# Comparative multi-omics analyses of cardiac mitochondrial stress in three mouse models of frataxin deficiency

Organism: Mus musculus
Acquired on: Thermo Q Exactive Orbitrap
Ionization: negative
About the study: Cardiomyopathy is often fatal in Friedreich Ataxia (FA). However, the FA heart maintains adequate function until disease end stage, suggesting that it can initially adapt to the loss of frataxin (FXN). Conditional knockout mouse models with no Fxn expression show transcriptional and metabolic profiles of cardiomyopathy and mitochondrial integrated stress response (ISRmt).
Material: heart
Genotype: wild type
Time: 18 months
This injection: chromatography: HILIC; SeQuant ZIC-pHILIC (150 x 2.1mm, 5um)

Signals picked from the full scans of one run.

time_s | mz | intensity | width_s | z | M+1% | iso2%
322 | 557.257 | 3.5e4 | 9 | - | - | -
322 | 134.041 | 3.2e4 | 16 | - | - | -
322 | 188.093 | 2.9e4 | 18 | - | - | -
324 | 117.056 | 2.6e5 | 5 | - | - | -
324 | 326.126 | 7.0e4 | 16 | - | - | -
324 | 406.051 | 4.5e4 | 19 | - | - | -
324 | 237.091 | 3.4e4 | 10 | - | - | -
326 | 540.175 | 5.7e4 | 12 | - | - | -
326 | 267.086 | 5.1e4 | 16 | - | - | -
326 | 542.175 | 4.9e4 | 15 | - | - | -
326 | 267.108 | 3.8e4 | 14 | - | - | -
326 | 364.067 | 3.2e4 | 16 | - | - | -
326 | 280.978 | 2.9e4 | 35 | - | - | -
327 | 116.972 | 2.9e5 | 166 | - | - | -
327 | 408.114 | 1.5e5 | 16 | 1 | 15 | -
327 | 219.175 | 1.4e5 | 32 | 1 | 15 | -
327 | 118.969 | 1.0e5 | 61 | - | - | -
327 | 408.101 | 8.4e4 | 18 | 1 | 31 | -
327 | 263.012 | 7.8e4 | 48 | - | - | -
327 | 309.096 | 3.9e4 | 11 | - | - | -
327 | 124.991 | 3.4e4 | 11 | - | - | -
327 | 504.222 | 3.0e4 | 12 | - | - | -
328 | 430.095 | 1.5e5 | 18 | 1 | 19 | -
328 | 190.054 | 1.1e5 | 12 | - | - | -
328 | 324.048 | 7.7e4 | 16 | - | - | -
328 | 81.530 | 4.0e4 | 15 | - | - | -
329 | 348.092 | 3.8e5 | 15 | 1 | 11 | -
329 | 541.172 | 2.2e5 | 14 | - | - | -
329 | 156.991 | 1.9e5 | 296 | - | - | -
329 | 100.961 | 7.5e4 | 129 | - | - | -
329 | 149.988 | 6.9e4 | 52 | - | - | -
329 | 490.119 | 4.8e4 | 16 | - | - | -
329 | 490.101 | 3.8e4 | 18 | - | - | -
329 | 107.036 | 3.6e4 | 16 | - | - | -
329 | 445.147 | 2.9e4 | 9 | - | - | -
329 | 457.151 | 2.7e4 | 9 | - | - | -
330 | 155.002 | 3.0e5 | 14 | - | - | -
330 | 370.074 | 7.0e4 | 16 | - | - | -
330 | 288.072 | 4.7e4 | 15 | - | - | -
330 | 137.967 | 3.4e4 | 29 | - | - | -
330 | 326.045 | 2.8e4 | 12 | - | - | -
330 | 637.160 | 2.7e4 | 20 | - | - | -
330 | 350.071 | 2.7e4 | 7 | - | - | -
330 | 227.140 | 2.5e4 | 42 | - | - | -
332 | 178.051 | 3.1e5 | 11 | 1 | 10 | -
332 | 168.005 | 1.1e5 | 9 | - | - | -
332 | 134.042 | 5.4e4 | 15 | - | - | -
332 | 134.053 | 5.2e4 | 13 | - | - | -
332 | 366.014 | 3.7e4 | 6 | - | - | -
332 | 458.203 | 3.3e4 | 19 | - | - | -
332 | 138.031 | 2.6e4 | 29 | - | - | -
333 | 223.020 | 2.6e5 | 45 | - | - | -
333 | 198.975 | 5.3e4 | 27 | - | - | -
333 | 219.015 | 3.9e4 | 114 | - | - | -
333 | 141.011 | 3.2e4 | 36 | - | - | -
334 | 133.992 | 2.2e5 | 9 | - | - | -
334 | 152.072 | 3.1e4 | 29 | - | - | -
336 | 194.013 | 1.2e5 | 45 | - | - | -
336 | 345.015 | 4.8e4 | 44 | - | - | -
337 | 124.004 | 2.0e5 | 315 | - | - | -
337 | 170.024 | 1.4e5 | 12 | - | - | -
337 | 246.981 | 1.3e5 | 80 | - | - | -
337 | 109.001 | 5.3e4 | 32 | - | - | -
338 | 197.043 | 1.6e5 | 12 | - | - | -
338 | 153.981 | 1.4e5 | 13 | - | - | -
338 | 114.936 | 1.3e5 | 12 | - | - | -
338 | 172.021 | 4.9e4 | 10 | - | - | -
338 | 368.977 | 2.7e4 | 52 | - | - | -
341 | 110.001 | 3.4e4 | 141 | - | - | -
343 | 155.002 | 3.0e5 | 14 | - | - | -
343 | 194.906 | 4.4e4 | 29 | - | - | -
343 | 183.007 | 2.8e4 | 16 | - | - | -
345 | 143.991 | 1.2e5 | 141 | - | - | -
345 | 218.049 | 6.9e4 | 11 | 1 | 22 | -
349 | 114.936 | 1.2e5 | 136 | - | - | -
349 | 188.072 | 8.6e4 | 12 | - | - | -
349 | 210.008 | 5.4e4 | 11 | - | - | -
349 | 112.047 | 2.5e4 | 5 | - | - | -
350 | 113.049 | 3.7e4 | 13 | - | - | -
350 | 100.012 | 2.7e4 | 16 | - | - | -
351 | 286.974 | 4.5e4 | 101 | - | - | -
353 | 119.039 | 2.7e4 | 53 | - | - | -
354 | 181.009 | 1.7e5 | 37 | - | - | -
354 | 194.049 | 1.6e5 | 12 | - | - | -
354 | 328.984 | 5.0e4 | 54 | - | - | -
354 | 231.135 | 4.4e4 | 12 | - | - | -
355 | 141.011 | 3.0e4 | 19 | - | - | -
357 | 176.039 | 2.7e5 | 12 | - | - | -
357 | 125.900 | 3.2e4 | 34 | - | - | -
357 | 262.955 | 3.0e4 | 66 | - | - | -
358 | 264.145 | 4.3e4 | 14 | - | - | -
358 | 100.986 | 3.0e4 | 33 | - | - | -
358 | 202.051 | 2.8e4 | 12 | - | - | -
359 | 226.069 | 3.4e4 | 7 | - | - | -
362 | 141.011 | 2.9e4 | 34 | - | - | -
365 | 243.073 | 3.1e4 | 14 | - | - | -
366 | 429.050 | 7.2e4 | 18 | - | - | -
366 | 147.066 | 5.8e4 | 14 | - | - | -
367 | 301.021 | 7.0e4 | 11 | - | - | -
367 | 383.024 | 3.8e4 | 10 | - | - | -
368 | 407.068 | 1.6e5 | 13 | 1 | 15 | -
368 | 122.025 | 1.5e5 | 100 | - | - | -
368 | 487.132 | 9.3e4 | 9 | 1 | 25 | -
368 | 347.047 | 6.9e4 | 14 | - | - | -
368 | 200.056 | 6.2e4 | 13 | - | - | -
368 | 407.055 | 5.3e4 | 13 | - | - | -
368 | 289.068 | 5.2e4 | 11 | - | - | -
368 | 385.074 | 4.4e4 | 11 | - | - | -
368 | 341.039 | 3.7e4 | 14 | - | - | -
368 | 509.113 | 3.1e4 | 8 | - | - | -
368 | 489.073 | 3.0e4 | 11 | - | - | -
368 | 360.998 | 2.9e4 | 13 | - | - | -
368 | 591.117 | 2.5e4 | 6 | - | - | -
370 | 155.002 | 3.1e5 | 15 | - | - | -
370 | 133.992 | 2.9e5 | 10 | - | - | -
370 | 378.061 | 8.3e4 | 8 | - | - | -
370 | 244.059 | 4.1e4 | 13 | - | - | -
370 | 489.056 | 3.1e4 | 13 | - | - | -
370 | 328.040 | 3.1e4 | 14 | - | - | -
370 | 454.150 | 2.8e4 | 11 | - | - | -
371 | 228.051 | 5.2e4 | 13 | - | - | -
371 | 424.103 | 4.8e4 | 9 | - | - | -
371 | 112.023 | 4.4e4 | 20 | - | - | -
371 | 456.072 | 3.5e4 | 9 | - | - | -
372 | 180.034 | 2.4e5 | 9 | 1 | 8 | -
372 | 187.109 | 3.7e4 | 17 | - | - | -
372 | 119.030 | 3.1e4 | 109 | - | - | -
372 | 327.072 | 2.9e4 | 10 | - | - | -
373 | 85.029 | 1.4e5 | 39 | - | - | -
373 | 146.908 | 1.2e5 | 18 | - | - | -
373 | 341.084 | 6.3e4 | 11 | - | - | -
373 | 151.061 | 6.2e4 | 14 | - | - | -
373 | 181.072 | 5.8e4 | 10 | - | - | -
373 | 299.161 | 4.8e4 | 15 | - | - | -
373 | 135.066 | 3.4e4 | 11 | - | - | -
373 | 413.168 | 3.4e4 | 9 | - | - | -
375 | 148.906 | 5.1e4 | 19 | - | - | -
375 | 173.040 | 2.5e4 | 6 | - | - | -
376 | 213.124 | 2.1e5 | 13 | 1 | 10 | -
376 | 171.043 | 6.2e4 | 10 | - | - | -
376 | 273.146 | 5.7e4 | 13 | - | - | -
376 | 232.119 | 3.9e4 | 9 | - | - | -
377 | 245.078 | 1.1e5 | 10 | - | - | -
377 | 177.023 | 8.3e4 | 10 | 1 | 19 | -
377 | 400.197 | 8.1e4 | 14 | 1 | 23 | -
377 | 263.117 | 6.2e4 | 11 | - | - | -
377 | 281.054 | 5.4e4 | 8 | - | - | -
377 | 168.066 | 4.8e4 | 16 | - | - | -
377 | 308.073 | 3.1e4 | 8 | - | - | -
377 | 145.025 | 2.9e4 | 9 | - | - | -
378 | 155.002 | 3.4e5 | 8 | - | - | -
378 | 137.036 | 3.1e5 | 14 | 1 | 8 | -
378 | 223.076 | 6.4e4 | 9 | - | - | -
378 | 305.099 | 4.6e4 | 10 | - | - | -
380 | 248.058 | 3.3e4 | 63 | - | - | -
381 | 138.056 | 8.3e4 | 13 | - | - | -
381 | 125.047 | 5.8e4 | 11 | - | - | -
384 | 183.006 | 1.1e5 | 10 | - | - | -
384 | 185.004 | 3.5e4 | 10 | - | - | -
385 | 118.918 | 2.6e5 | 14 | - | - | -
385 | 134.895 | 1.6e5 | 16 | - | - | -
385 | 135.026 | 5.0e4 | 8 | - | - | -
385 | 109.000 | 4.4e4 | 39 | - | - | -
385 | 190.091 | 2.9e4 | 10 | - | - | -
386 | 220.009 | 1.5e5 | 16 | - | - | -
386 | 171.008 | 1.4e5 | 10 | - | - | -
386 | 202.108 | 1.1e5 | 9 | - | - | -
386 | 359.046 | 9.4e4 | 10 | 1 | 24 | -
386 | 136.028 | 8.8e4 | 10 | - | - | -
386 | 274.993 | 5.2e4 | 14 | - | - | -
386 | 336.993 | 2.8e4 | 13 | - | - | -
387 | 299.037 | 3.9e5 | 12 | 1 | 9 | -
387 | 96.970 | 3.9e5 | 13 | - | - | -
387 | 321.019 | 2.1e5 | 12 | 1 | 9 | -
387 | 192.990 | 1.6e5 | 13 | - | - | -
387 | 375.055 | 1.2e5 | 8 | - | - | -
387 | 157.013 | 1.1e5 | 12 | - | - | -
387 | 381.028 | 6.4e4 | 12 | 1 | 24 | -
387 | 194.987 | 5.7e4 | 10 | - | - | -
387 | 173.005 | 4.9e4 | 12 | - | - | -
387 | 277.043 | 4.0e4 | 12 | - | - | -
387 | 403.022 | 3.9e4 | 12 | - | - | -
387 | 346.119 | 3.8e4 | 10 | - | - | -
387 | 239.016 | 3.7e4 | 12 | - | - | -
387 | 457.058 | 3.2e4 | 8 | - | - | -
387 | 315.011 | 3.2e4 | 12 | - | - | -
387 | 397.037 | 3.1e4 | 8 | - | - | -
387 | 428.122 | 3.0e4 | 9 | - | - | -
387 | 463.045 | 2.6e4 | 12 | - | - | -
387 | 309.026 | 2.6e4 | 6 | - | - | -
389 | 98.967 | 1.3e5 | 13 | - | - | -
389 | 213.088 | 8.6e4 | 12 | - | - | -
389 | 296.975 | 3.2e4 | 10 | - | - | -
390 | 136.892 | 6.0e4 | 13 | - | - | -
391 | 210.044 | 4.0e4 | 11 | - | - | -
393 | 299.006 | 2.6e4 | 60 | - | - | -
394 | 365.031 | 1.1e5 | 40 | - | - | -
394 | 447.035 | 6.8e4 | 26 | 1 | 21 | -
394 | 119.039 | 3.1e4 | 77 | - | - | -
395 | 283.029 | 1.8e5 | 78 | 1 | 16 | 15
